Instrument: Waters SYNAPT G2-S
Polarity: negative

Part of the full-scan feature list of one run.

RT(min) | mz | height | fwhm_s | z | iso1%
6.45 | 365.160 | 5.2e3 | 21 | - | -
6.45 | 269.140 | 5.2e3 | 46 | - | -
6.45 | 533.297 | 4.5e3 | 21 | - | -
6.45 | 447.223 | 4.4e3 | 29 | - | -
6.45 | 377.218 | 4.1e3 | 24 | 1 | 29
6.45 | 535.312 | 3.7e3 | 25 | 1 | 31
6.51 | 373.150 | 3.5e4 | 29 | - | -
6.51 | 175.025 | 3.3e4 | 41 | 1 | 6
6.51 | 507.209 | 3.3e4 | 22 | - | -
6.51 | 505.265 | 2.2e4 | 17 | - | -
6.51 | 474.177 | 1.9e4 | 25 | - | -
6.51 | 477.213 | 9.1e3 | 22 | - | -
6.51 | 523.217 | 7.4e3 | 24 | 1 | 31
6.51 | 225.114 | 6.0e3 | 21 | - | -
6.51 | 359.171 | 5.4e3 | 17 | - | -
6.51 | 162.023 | 4.3e3 | 29 | - | -
6.51 | 463.255 | 3.8e3 | 22 | - | -
6.59 | 411.203 | 2.3e5 | 17 | 1 | 19
6.59 | 389.182 | 1.2e5 | 17 | 1 | 15
6.59 | 479.229 | 9.7e4 | 17 | 1 | 26
6.59 | 343.140 | 9.6e4 | 17 | 1 | 14
6.59 | 329.161 | 8.6e4 | 24 | 1 | 16
6.59 | 429.213 | 4.9e4 | 17 | 1 | 22
6.59 | 523.255 | 4.1e4 | 17 | 1 | 32
6.59 | 113.024 | 2.1e4 | 38 | 1 | 7
6.59 | 429.177 | 2.1e4 | 17 | - | -
6.59 | 443.193 | 2.0e4 | 17 | - | -
6.59 | 527.214 | 1.3e4 | 25 | - | -
6.59 | 413.182 | 1.1e4 | 38 | 1 | 24
6.59 | 293.139 | 7.8e3 | 24 | - | -
6.59 | 481.171 | 7.0e3 | 17 | - | -
6.59 | 427.161 | 6.0e3 | 25 | 1 | 26
6.59 | 350.165 | 5.9e3 | 12 | - | -
6.59 | 381.192 | 5.8e3 | 17 | - | -
6.59 | 403.198 | 5.8e3 | 25 | 1 | 30
6.59 | 640.333 | 5.4e3 | 25 | - | -
6.59 | 361.167 | 4.9e3 | 29 | - | -
6.59 | 383.153 | 4.6e3 | 17 | - | -
6.59 | 547.217 | 4.3e3 | 50 | - | -
6.59 | 483.186 | 3.2e3 | 17 | - | -
6.65 | 352.086 | 3.8e5 | 17 | - | -
6.65 | 336.149 | 2.6e5 | 21 | - | -
6.65 | 272.129 | 6.1e4 | 22 | - | -
6.65 | 341.125 | 4.0e4 | 13 | - | -
6.65 | 415.197 | 2.9e4 | 21 | 1 | 23
6.65 | 439.161 | 2.8e4 | 17 | - | -
6.65 | 377.196 | 1.2e4 | 24 | - | -
6.65 | 626.356 | 5.6e3 | 16 | - | -
6.65 | 367.213 | 5.5e3 | 33 | - | -
6.65 | 643.369 | 4.5e3 | 21 | - | -
6.65 | 215.129 | 4.0e3 | 12 | - | -
6.74 | 360.148 | 2.4e5 | 21 | 1 | 15
6.74 | 427.197 | 5.0e4 | 21 | 1 | 23
6.74 | 461.221 | 4.3e4 | 16 | - | -
6.74 | 305.161 | 2.5e4 | 16 | - | -
6.74 | 532.312 | 1.8e4 | 29 | - | -
6.74 | 527.250 | 1.6e4 | 16 | - | -
6.74 | 517.301 | 1.5e4 | 21 | 1 | 32
6.74 | 527.285 | 1.2e4 | 53 | - | -
6.74 | 462.285 | 5.2e3 | 24 | - | -
6.74 | 495.184 | 5.2e3 | 24 | - | -
6.74 | 437.179 | 4.7e3 | 21 | - | -
6.74 | 249.112 | 4.7e3 | 16 | - | -
6.74 | 363.146 | 4.1e3 | 33 | - | -
6.74 | 397.148 | 3.9e3 | 24 | - | -
6.80 | 435.223 | 1.1e5 | 17 | 1 | 20
6.80 | 481.207 | 6.3e4 | 17 | - | -
6.80 | 305.139 | 5.4e4 | 21 | - | -
6.80 | 413.217 | 2.6e4 | 24 | 1 | 22
6.80 | 519.317 | 1.8e4 | 17 | 1 | 29
6.80 | 457.207 | 1.5e4 | 25 | 1 | 23
6.80 | 511.254 | 1.4e4 | 17 | 1 | 33
6.80 | 459.223 | 8.1e3 | 21 | 1 | 26
6.80 | 441.139 | 8.0e3 | 29 | - | -
6.80 | 441.175 | 7.8e3 | 24 | - | -
6.80 | 271.155 | 7.5e3 | 17 | - | -
6.80 | 227.129 | 7.3e3 | 21 | - | -
6.80 | 349.201 | 4.3e3 | 21 | - | -
6.80 | 279.125 | 3.5e3 | 25 | - | -
6.86 | 331.176 | 7.9e5 | 12 | 1 | 14
6.86 | 509.275 | 5.8e4 | 16 | 1 | 26
6.86 | 547.181 | 4.1e4 | 24 | - | -
6.86 | 399.163 | 2.8e4 | 12 | - | -
6.86 | 565.301 | 2.4e4 | 21 | - | -
6.86 | 507.260 | 1.1e4 | 21 | - | -
6.86 | 488.192 | 1.1e4 | 34 | - | -
6.86 | 419.192 | 8.3e3 | 16 | - | -
6.86 | 389.160 | 5.9e3 | 29 | - | -
6.86 | 611.342 | 5.0e3 | 21 | - | -
6.86 | 477.235 | 4.3e3 | 21 | - | -
6.86 | 295.157 | 3.6e3 | 16 | - | -
6.86 | 577.263 | 3.3e3 | 29 | - | -
6.94 | 429.176 | 9.8e4 | 17 | 1 | 18
6.94 | 317.161 | 5.8e4 | 12 | - | -
6.94 | 567.317 | 5.8e4 | 21 | - | -
6.94 | 461.239 | 3.8e4 | 17 | 1 | 23
6.94 | 401.218 | 1.4e4 | 21 | - | -
6.94 | 363.181 | 1.3e4 | 25 | 1 | 29
6.94 | 397.187 | 9.8e3 | 25 | - | -
6.94 | 613.359 | 8.6e3 | 17 | - | -
6.94 | 407.171 | 8.4e3 | 29 | - | -
6.94 | 511.219 | 8.4e3 | 21 | - | -
6.94 | 483.221 | 7.0e3 | 21 | - | -
6.94 | 495.222 | 6.9e3 | 17 | 1 | 24
6.94 | 253.144 | 6.7e3 | 21 | - | -
6.94 | 497.275 | 6.5e3 | 17 | 1 | 31
6.94 | 375.181 | 6.0e3 | 17 | - | -
6.94 | 641.353 | 5.7e3 | 29 | - | -
6.94 | 451.158 | 5.3e3 | 16 | - | -
7.00 | 511.291 | 1.0e5 | 17 | - | -
7.00 | 378.101 | 6.7e4 | 20 | - | -
7.00 | 391.197 | 3.8e4 | 12 | - | -
7.00 | 345.155 | 3.7e4 | 21 | - | -
7.00 | 298.145 | 1.2e4 | 25 | 1 | 20
7.00 | 624.339 | 7.7e3 | 25 | - | -
7.00 | 475.218 | 6.7e3 | 21 | - | -
7.00 | 280.622 | 6.2e3 | 37 | 2 | 32
7.08 | 528.263 | 2.2e5 | 12 | 1 | 26
7.08 | 417.213 | 1.4e5 | 17 | 1 | 19
7.08 | 627.374 | 7.2e4 | 22 | - | -
7.08 | 550.245 | 2.8e4 | 21 | 1 | 29
7.08 | 193.035 | 2.1e4 | 17 | - | -
7.08 | 410.199 | 1.1e4 | 20 | - | -
7.08 | 625.356 | 1.0e4 | 17 | 1 | 39
7.08 | 493.244 | 7.8e3 | 17 | - | -
7.08 | 413.143 | 7.7e3 | 21 | - | -
7.08 | 365.196 | 7.6e3 | 24 | 1 | 22
7.08 | 487.255 | 7.3e3 | 17 | 1 | 30
7.08 | 509.238 | 7.2e3 | 22 | 1 | 30
7.14 | 465.249 | 9.7e5 | 13 | 1 | 24
7.14 | 533.236 | 6.4e4 | 17 | - | -
7.14 | 607.348 | 1.7e4 | 17 | 1 | 40
7.14 | 343.176 | 1.3e4 | 17 | - | -
7.14 | 379.175 | 1.2e4 | 17 | 1 | 23
7.14 | 549.198 | 9.3e3 | 29 | - | -
7.14 | 238.077 | 5.8e3 | 29 | 2 | 28
7.14 | 455.228 | 3.8e3 | 37 | - | -
7.22 | 448.307 | 1.6e5 | 16 | 1 | 25
7.22 | 369.174 | 1.4e5 | 12 | 1 | 19
7.22 | 501.306 | 9.3e4 | 16 | - | -
7.22 | 377.160 | 4.3e4 | 16 | - | -
7.22 | 439.196 | 2.0e4 | 20 | 1 | 23
7.22 | 301.165 | 1.9e4 | 20 | - | -
7.22 | 503.320 | 9.1e3 | 16 | 1 | 29
7.22 | 419.227 | 6.9e3 | 29 | 1 | 26
7.22 | 245.067 | 6.6e3 | 29 | 2 | 29
7.22 | 333.171 | 6.2e3 | 16 | - | -
7.22 | 463.255 | 5.7e3 | 20 | - | -
7.22 | 251.129 | 5.6e3 | 29 | - | -
7.22 | 323.148 | 4.1e3 | 20 | - | -
7.28 | 489.270 | 3.7e4 | 17 | 1 | 27
7.28 | 377.196 | 3.5e4 | 17 | 1 | 22
7.28 | 471.241 | 2.1e4 | 24 | - | -
7.28 | 511.254 | 1.9e4 | 17 | 1 | 33
7.28 | 421.226 | 9.6e3 | 32 | 1 | 27
7.28 | 443.228 | 5.6e3 | 41 | 1 | 25
7.28 | 295.155 | 5.5e3 | 20 | - | -
7.34 | 446.291 | 1.0e4 | 12 | 1 | 36
7.34 | 224.062 | 8.4e3 | 62 | - | -
7.34 | 379.212 | 7.5e3 | 20 | - | -
7.34 | 499.291 | 6.9e3 | 15 | - | -
7.34 | 381.191 | 4.2e3 | 37 | 1 | 30
7.34 | 467.263 | 4.2e3 | 20 | - | -
7.34 | 611.379 | 3.8e3 | 25 | - | -
7.34 | 444.274 | 3.3e3 | 17 | 1 | 39
7.42 | 493.281 | 2.4e4 | 17 | - | -
7.42 | 471.260 | 4.0e3 | 17 | 1 | 31
7.48 | 391.176 | 5.1e4 | 17 | 1 | 22
7.48 | 441.212 | 1.1e4 | 17 | 1 | 25
7.48 | 413.158 | 9.8e3 | 20 | - | -
7.48 | 347.186 | 5.2e3 | 17 | - | -
7.48 | 329.176 | 5.0e3 | 24 | - | -
7.48 | 367.212 | 4.8e3 | 29 | 1 | 21
7.48 | 265.147 | 4.8e3 | 126 | - | -
7.48 | 445.244 | 3.9e3 | 37 | 1 | 25
7.48 | 459.260 | 3.8e3 | 17 | - | -
7.48 | 453.213 | 3.4e3 | 21 | - | -
7.56 | 379.176 | 3.5e4 | 17 | - | -
7.56 | 513.271 | 3.3e4 | 17 | - | -
7.56 | 395.207 | 3.2e4 | 17 | 1 | 22
7.56 | 349.165 | 1.6e4 | 17 | - | -
7.56 | 363.181 | 1.2e4 | 17 | - | -
7.56 | 401.158 | 7.0e3 | 17 | - | -
7.56 | 335.186 | 5.3e3 | 17 | - | -
7.56 | 535.253 | 4.6e3 | 12 | - | -
7.56 | 463.195 | 3.6e3 | 17 | 1 | 21
7.56 | 525.270 | 3.5e3 | 13 | - | -
7.62 | 403.176 | 2.3e4 | 12 | 1 | 21
7.62 | 539.250 | 1.5e4 | 17 | - | -
7.62 | 253.144 | 9.5e3 | 25 | - | -
7.62 | 309.171 | 4.5e3 | 17 | - | -
7.62 | 561.231 | 4.2e3 | 25 | - | -
7.62 | 373.187 | 3.3e3 | 20 | - | -
7.70 | 267.124 | 9.8e3 | 15 | - | -
7.70 | 349.201 | 5.7e3 | 15 | - | -
7.70 | 223.134 | 3.4e3 | 12 | - | -
7.75 | 389.197 | 1.6e4 | 12 | - | -
7.75 | 325.184 | 1.4e4 | 32 | 1 | 22
7.81 | 393.191 | 1.1e4 | 17 | 1 | 22
7.81 | 293.179 | 6.5e3 | 25 | 1 | 20
